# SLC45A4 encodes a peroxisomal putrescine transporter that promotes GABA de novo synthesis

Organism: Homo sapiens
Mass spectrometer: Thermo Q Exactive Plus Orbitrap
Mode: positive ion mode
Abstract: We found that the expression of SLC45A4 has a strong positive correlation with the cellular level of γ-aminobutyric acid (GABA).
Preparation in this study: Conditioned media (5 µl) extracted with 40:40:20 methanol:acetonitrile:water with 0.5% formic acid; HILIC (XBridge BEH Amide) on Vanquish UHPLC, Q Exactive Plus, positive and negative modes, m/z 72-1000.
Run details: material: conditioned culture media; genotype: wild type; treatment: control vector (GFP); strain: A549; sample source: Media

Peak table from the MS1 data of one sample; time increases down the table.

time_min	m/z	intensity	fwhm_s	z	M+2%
13.24	175.108	4.7e4	94	-	-
13.24	393.298	4.4e4	9	-	-
13.24	274.274	4.3e4	15	-	-
13.24	222.149	4.2e4	6	-	-
13.24	204.123	4.2e4	28	-	-
13.24	180.087	4.0e4	30	-	-
13.24	183.076	4.0e4	22	-	-
13.24	564.359	3.8e4	9	-	-
13.24	197.128	3.8e4	18	-	-
13.25	392.287	4.1e4	17	-	-
13.25	222.170	3.8e4	8	-	-
13.26	257.933	1.0e5	15	-	-
13.26	179.118	4.2e4	63	-	-
13.26	184.097	3.7e4	6	-	-
13.26	262.888	4.9e4	12	-	-
13.26	169.086	4.1e4	34	-	-
13.27	103.039	4.5e4	80	-	-
13.27	243.083	3.9e4	7	-	-
13.28	132.066	4.7e4	60	-	-
13.28	128.107	4.1e4	12	-	-
13.28	166.098	4.0e4	18	-	-
13.30	134.967	1.2e5	242	-	-
13.31	250.058	5.1e4	43	-	-
13.31	146.092	4.5e4	51	-	-
13.31	272.258	3.8e4	12	-	-
13.31	414.270	3.7e4	3	-	-
13.31	210.113	4.9e4	82	-	-
13.31	302.196	4.2e4	8	-	-
13.31	327.201	3.7e4	6	-	-
13.32	158.081	3.8e4	5	-	-
13.33	226.165	4.3e4	5	-	-
13.34	198.062	3.8e4	8	-	-
13.34	153.091	4.5e4	50	-	-
13.34	185.117	4.3e4	23	-	-
13.34	164.921	4.0e4	15	-	-
13.34	109.102	3.9e4	26	-	-
13.36	158.056	4.8e4	63	-	-
13.36	150.076	4.4e4	76	-	-
13.36	205.033	3.8e4	4	-	-
13.36	135.102	3.8e4	7	-	-
